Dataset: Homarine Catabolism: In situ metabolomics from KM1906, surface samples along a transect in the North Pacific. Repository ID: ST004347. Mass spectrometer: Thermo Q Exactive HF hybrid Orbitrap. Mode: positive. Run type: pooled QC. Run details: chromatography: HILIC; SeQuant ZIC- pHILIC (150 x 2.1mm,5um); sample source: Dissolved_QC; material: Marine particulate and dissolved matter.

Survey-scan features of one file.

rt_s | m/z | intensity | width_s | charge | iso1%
108 | 432.281 | 7.5e4 | 10 | - | -
108 | 91.030 | 7.4e4 | 285 | - | -
108 | 174.149 | 4.0e4 | 17 | - | -
108 | 288.290 | 4.0e4 | 27 | - | -
108 | 181.086 | 3.9e4 | 15 | - | -
108 | 243.207 | 3.8e4 | 4 | - | -
108 | 124.112 | 3.8e4 | 14 | - | -
108 | 101.108 | 3.8e4 | 6 | - | -
108 | 207.018 | 3.2e4 | 7 | - | -
108 | 84.058 | 3.2e4 | 18 | - | -
108 | 243.159 | 3.1e4 | 7 | - | -
108 | 107.061 | 2.4e4 | 6 | - | -
109 | 176.107 | 5.5e4 | 14 | - | -
109 | 117.111 | 4.0e4 | 16 | - | -
109 | 286.054 | 3.9e4 | 7 | - | -
109 | 239.212 | 3.4e4 | 7 | - | -
109 | 137.108 | 3.0e4 | 24 | - | -
109 | 183.524 | 3.0e4 | 8 | - | -
109 | 180.139 | 2.7e4 | 10 | - | -
109 | 150.128 | 2.6e4 | 11 | - | -
109 | 175.133 | 2.1e4 | 7 | - | -
110 | 286.157 | 8.6e4 | 12 | - | -
110 | 179.092 | 5.7e4 | 4 | - | -
110 | 347.180 | 5.4e4 | 17 | - | -
110 | 300.170 | 5.1e4 | 12 | - | -
110 | 159.102 | 4.0e4 | 9 | - | -
110 | 208.133 | 3.9e4 | 17 | - | -
110 | 183.149 | 3.9e4 | 33 | - | -
110 | 165.103 | 3.8e4 | 9 | - | -
110 | 218.175 | 3.8e4 | 16 | - | -
110 | 227.570 | 3.8e4 | 13 | - | -
110 | 67.042 | 3.7e4 | 134 | - | -
110 | 147.081 | 3.6e4 | 20 | - | -
110 | 229.144 | 3.3e4 | 10 | - | -
110 | 151.097 | 3.2e4 | 5 | - | -
110 | 332.186 | 3.0e4 | 36 | - | -
110 | 304.176 | 2.8e4 | 6 | - | -
110 | 184.819 | 2.6e4 | 8 | - | -
111 | 242.223 | 4.6e4 | 6 | - | -
111 | 166.123 | 4.5e4 | 18 | - | -
